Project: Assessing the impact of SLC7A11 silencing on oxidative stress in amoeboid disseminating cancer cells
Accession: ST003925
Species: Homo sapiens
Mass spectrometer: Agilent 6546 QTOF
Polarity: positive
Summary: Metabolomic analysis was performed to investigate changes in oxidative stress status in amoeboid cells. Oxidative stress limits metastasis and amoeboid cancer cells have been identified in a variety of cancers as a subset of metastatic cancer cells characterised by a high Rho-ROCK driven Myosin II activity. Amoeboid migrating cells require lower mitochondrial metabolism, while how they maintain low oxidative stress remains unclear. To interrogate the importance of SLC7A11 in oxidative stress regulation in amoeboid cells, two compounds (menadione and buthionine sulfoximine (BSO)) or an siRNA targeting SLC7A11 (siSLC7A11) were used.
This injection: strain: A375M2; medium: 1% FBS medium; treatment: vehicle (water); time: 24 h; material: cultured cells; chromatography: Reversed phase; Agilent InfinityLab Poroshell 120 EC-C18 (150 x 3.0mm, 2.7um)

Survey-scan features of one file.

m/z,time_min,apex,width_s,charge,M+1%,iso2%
154.965,5.04,2.5e4,11,-,-,-
110.975,5.04,2.5e4,15,-,-,-
354.886,5.04,1.3e4,12,-,-,-
136.024,5.04,9.7e3,15,-,-,-
574.833,5.04,6.5e3,105,-,-,-
594.821,5.04,5.6e3,21,-,-,-
270.975,5.05,7.2e3,8,-,-,-
368.875,5.07,1.7e4,15,-,-,-
418.874,5.07,6.1e3,26,-,-,-
104.052,5.12,3.0e4,14,-,-,-
102.054,5.12,2.6e4,13,-,-,-
372.870,5.15,7.5e3,183,-,-,-
397.263,5.17,6.6e3,35,-,-,-
230.890,5.20,1.1e4,158,-,-,-
406.852,5.20,6.2e3,50,-,-,-
218.909,5.24,8.2e3,31,-,-,-
588.823,5.24,7.9e3,88,-,-,-
314.878,5.25,6.4e3,57,-,-,-
574.826,5.27,5.8e3,19,-,-,-
356.884,5.29,8.5e3,79,-,-,-
368.876,5.29,6.4e3,10,-,-,-
396.884,5.30,8.1e3,101,-,-,-
430.850,5.30,5.7e3,42,-,-,-
212.879,5.34,6.2e3,49,-,-,-
374.903,5.35,1.8e4,183,-,-,-
450.814,5.35,6.1e3,13,-,-,-
296.916,5.37,9.4e3,155,-,-,-
218.949,5.37,7.2e3,16,-,-,-
414.839,5.39,2.2e4,203,-,-,-
326.930,5.39,1.2e4,16,-,-,-
348.912,5.39,7.5e3,18,-,-,-
342.896,5.40,9.3e3,17,-,-,-
290.960,5.40,7.4e3,11,-,-,-
128.986,5.40,7.2e3,14,-,-,-
207.923,5.40,6.1e3,21,-,-,-
396.898,5.40,5.6e3,24,-,-,-
288.971,5.42,8.9e3,16,-,-,-
449.013,5.42,6.2e3,8,-,-,-
304.949,5.44,1.6e4,17,-,-,-
126.936,5.44,1.1e4,44,-,-,-
113.008,5.44,7.1e3,14,-,-,-
252.072,5.49,1.1e4,26,-,-,-
450.991,5.50,1.4e4,22,1,19,-
502.927,5.50,6.9e3,21,-,-,-
296.035,5.52,6.2e3,21,-,-,-
118.927,5.52,5.7e3,159,-,-,-
273.038,5.55,3.1e4,24,1,24,23
223.074,5.55,1.6e4,26,-,-,-
304.988,5.55,6.7e3,22,-,-,-
470.994,5.55,6.3e3,24,-,-,-
492.977,5.55,5.7e3,24,-,-,-
196.916,5.57,1.0e4,63,-,-,-
449.015,5.57,5.7e3,18,-,-,-
198.940,5.59,2.8e4,210,-,-,-
102.925,5.59,2.5e4,185,-,-,-
486.959,5.59,1.1e4,27,1,17,-
289.027,5.59,9.5e3,20,-,-,-
464.979,5.60,2.5e4,28,-,-,-
152.037,5.60,2.5e4,28,-,-,-
169.097,5.60,2.4e4,48,-,-,-
341.110,5.60,9.8e3,42,-,-,-
449.003,5.60,9.0e3,26,-,-,-
180.929,5.62,1.9e4,198,-,-,-
352.873,5.62,5.9e3,46,-,-,-
396.829,5.62,5.9e3,51,-,-,-
281.123,5.64,9.3e3,28,1,18,-
290.019,5.65,8.3e3,26,-,-,-
271.212,5.67,2.4e4,22,1,21,-
214.927,5.67,1.5e4,39,-,-,-
140.950,5.69,1.1e4,199,-,-,-
428.828,5.74,2.0e4,192,-,-,-
340.270,5.74,6.0e3,47,-,-,-
283.212,5.75,3.8e4,75,1,23,-
198.036,5.80,1.1e4,11,-,-,-
552.855,5.80,1.0e4,181,-,-,-
430.903,5.80,7.5e3,15,-,-,-
363.092,5.82,1.4e4,42,-,-,-
124.058,5.82,6.9e3,28,-,-,-
588.823,5.82,6.7e3,24,-,-,-
111.008,5.82,6.3e3,20,-,-,-
390.967,5.84,6.5e3,17,-,-,-
139.002,5.84,6.1e3,16,-,-,-
215.015,5.85,3.6e4,14,1,12,-
236.997,5.85,1.0e4,15,-,-,-
428.924,5.85,8.2e3,18,1,21,-
392.956,5.85,7.5e3,14,-,-,-
406.944,5.87,2.5e4,13,1,13,-
582.907,5.87,5.9e3,13,-,-,-
198.962,5.87,5.8e3,11,-,-,-
374.915,5.89,8.2e3,90,-,-,-
444.891,5.89,5.7e3,16,-,-,-
195.112,5.90,7.0e3,19,-,-,-
230.981,5.95,5.6e3,17,-,-,-
173.091,5.97,1.1e4,17,-,-,-
156.093,5.97,7.4e3,21,-,-,-
422.990,5.97,5.8e3,22,-,-,-
239.033,5.99,1.1e4,21,1,18,-
396.896,5.99,8.8e3,91,-,-,-
368.875,5.99,5.9e3,18,-,-,-
377.050,5.99,5.7e3,14,-,-,-
